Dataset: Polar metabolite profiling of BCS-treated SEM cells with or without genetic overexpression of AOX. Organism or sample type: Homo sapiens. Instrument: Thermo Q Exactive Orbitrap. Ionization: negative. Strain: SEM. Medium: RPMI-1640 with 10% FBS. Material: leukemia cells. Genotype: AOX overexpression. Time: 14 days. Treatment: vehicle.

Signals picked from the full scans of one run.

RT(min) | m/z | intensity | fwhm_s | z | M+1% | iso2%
9.38 | 386.111 | 2.6e5 | 4 | - | - | -
9.40 | 80.965 | 6.3e5 | 150 | - | - | -
9.40 | 557.058 | 2.5e5 | 7 | - | - | -
9.40 | 321.047 | 2.3e5 | 4 | - | - | -
9.42 | 359.090 | 8.5e4 | 7 | - | - | -
9.43 | 182.009 | 1.2e6 | 10 | - | - | -
9.43 | 229.977 | 1.2e6 | 9 | - | - | -
9.43 | 188.056 | 4.9e5 | 9 | - | - | -
9.45 | 573.031 | 1.2e6 | 8 | 1 | 17 | 8
9.45 | 254.991 | 5.3e5 | 6 | - | - | -
9.45 | 201.021 | 5.2e5 | 15 | - | - | -
9.45 | 210.034 | 3.5e5 | 18 | - | - | -
9.45 | 389.034 | 2.6e5 | 10 | - | - | -
9.45 | 543.060 | 2.4e5 | 12 | - | - | -
9.45 | 487.201 | 1.8e5 | 10 | - | - | -
9.45 | 381.026 | 1.5e5 | 12 | - | - | -
9.45 | 529.085 | 1.2e5 | 21 | - | - | -
9.45 | 567.031 | 1.1e5 | 4 | - | - | -
9.48 | 277.056 | 5.7e5 | 24 | - | - | -
9.48 | 171.103 | 4.3e5 | 504 | - | - | -
9.48 | 408.060 | 2.4e5 | 12 | - | - | -
9.48 | 95.014 | 2.2e5 | 9 | - | - | -
9.48 | 201.113 | 2.1e5 | 10 | - | - | -
9.48 | 374.054 | 2.1e5 | 6 | - | - | -
9.48 | 277.144 | 1.8e5 | 35 | - | - | -
9.48 | 461.074 | 1.6e5 | 6 | 1 | 12 | -
9.48 | 230.979 | 1.5e5 | 3 | - | - | -
9.48 | 345.060 | 1.4e5 | 21 | - | - | -
9.48 | 337.012 | 1.1e5 | 21 | - | - | -
9.48 | 265.020 | 1.1e5 | 6 | - | - | -
9.48 | 407.064 | 1.0e5 | 11 | - | - | -
9.48 | 595.011 | 1.0e5 | 10 | - | - | -
9.48 | 330.980 | 9.9e4 | 4 | - | - | -
9.48 | 315.012 | 9.7e4 | 4 | - | - | -
9.48 | 682.132 | 8.9e4 | 11 | - | - | -
9.48 | 299.044 | 8.7e4 | 6 | - | - | -
9.48 | 307.988 | 8.6e4 | 4 | - | - | -
9.48 | 542.063 | 7.4e4 | 38 | - | - | -
9.48 | 269.212 | 7.4e4 | 21 | - | - | -
9.48 | 278.002 | 7.3e4 | 14 | - | - | -
9.50 | 392.052 | 6.1e5 | 15 | - | - | -
9.50 | 227.202 | 3.3e5 | 510 | 1 | 23 | -
9.50 | 339.959 | 1.3e5 | 11 | - | - | -
9.50 | 396.999 | 8.8e5 | 9 | 1 | 17 | 4
9.50 | 309.019 | 8.4e5 | 9 | 1 | 15 | -
9.50 | 119.035 | 5.2e5 | 51 | - | - | -
9.50 | 129.056 | 2.9e5 | 182 | - | - | -
9.50 | 361.022 | 2.8e5 | 12 | 1 | 10 | -
9.50 | 145.051 | 2.5e5 | 172 | - | - | -
9.50 | 136.040 | 2.5e5 | 16 | - | - | -
9.50 | 149.046 | 2.4e5 | 10 | - | - | -
9.50 | 278.998 | 2.4e5 | 14 | - | - | -
9.50 | 185.082 | 2.4e5 | 164 | - | - | -
9.50 | 171.066 | 2.1e5 | 133 | - | - | -
9.50 | 336.020 | 1.9e5 | 9 | - | - | -
9.50 | 208.986 | 1.6e5 | 16 | - | - | -
9.50 | 327.033 | 1.4e5 | 9 | - | - | -
9.50 | 133.087 | 1.3e5 | 6 | - | - | -
9.50 | 353.009 | 1.2e5 | 7 | - | - | -
9.50 | 596.015 | 8.5e4 | 3 | - | - | -
9.50 | 225.149 | 8.0e4 | 4 | - | - | -
9.50 | 262.018 | 7.9e4 | 7 | - | - | -
9.50 | 243.062 | 7.8e4 | 9 | - | - | -
9.50 | 544.062 | 7.5e4 | 3 | - | - | -
9.50 | 370.060 | 7.4e4 | 12 | - | - | -
9.50 | 275.013 | 7.4e4 | 23 | - | - | -
9.50 | 94.030 | 7.1e4 | 12 | - | - | -
9.50 | 418.980 | 6.6e4 | 9 | - | - | -
9.50 | 295.885 | 6.4e4 | 7 | - | - | -
9.50 | 365.056 | 5.7e4 | 3 | - | - | -
9.50 | 505.063 | 5.7e4 | 10 | - | - | -
9.52 | 425.038 | 7.4e4 | 7 | - | - | -
9.53 | 390.036 | 4.4e5 | 15 | - | - | -
9.53 | 305.051 | 4.1e5 | 23 | - | - | -
9.53 | 88.004 | 3.0e5 | 57 | - | - | -
9.53 | 116.983 | 1.5e5 | 7 | - | - | -
9.53 | 407.043 | 1.3e5 | 5 | - | - | -
9.53 | 127.076 | 1.1e5 | 93 | - | - | -
9.53 | 589.025 | 1.1e5 | 8 | - | - | -
9.53 | 405.029 | 9.1e4 | 7 | - | - | -
9.53 | 228.997 | 8.6e4 | 12 | - | - | -
9.53 | 221.082 | 8.3e4 | 4 | - | - | -
9.53 | 587.050 | 7.9e4 | 4 | - | - | -
9.53 | 227.165 | 7.7e4 | 4 | - | - | -
9.53 | 492.871 | 5.4e4 | 4 | - | - | -
9.55 | 360.026 | 1.1e5 | 10 | - | - | -
9.55 | 167.005 | 2.8e5 | 33 | - | - | -
9.55 | 122.025 | 2.0e5 | 107 | - | - | -
9.55 | 137.024 | 1.7e5 | 90 | - | - | -
9.55 | 187.098 | 1.4e5 | 167 | - | - | -
9.55 | 163.073 | 1.3e5 | 22 | - | - | -
9.55 | 453.015 | 1.2e5 | 10 | - | - | -
9.55 | 131.023 | 1.0e5 | 9 | - | - | -
9.55 | 199.134 | 9.8e4 | 9 | - | - | -
9.55 | 143.035 | 9.1e4 | 10 | - | - | -
9.55 | 344.048 | 7.8e4 | 7 | - | - | -
9.55 | 242.176 | 7.2e4 | 24 | - | - | -
9.55 | 545.079 | 6.1e4 | 7 | - | - | -
9.55 | 373.059 | 6.0e4 | 12 | - | - | -
9.55 | 245.039 | 5.5e4 | 4 | - | - | -
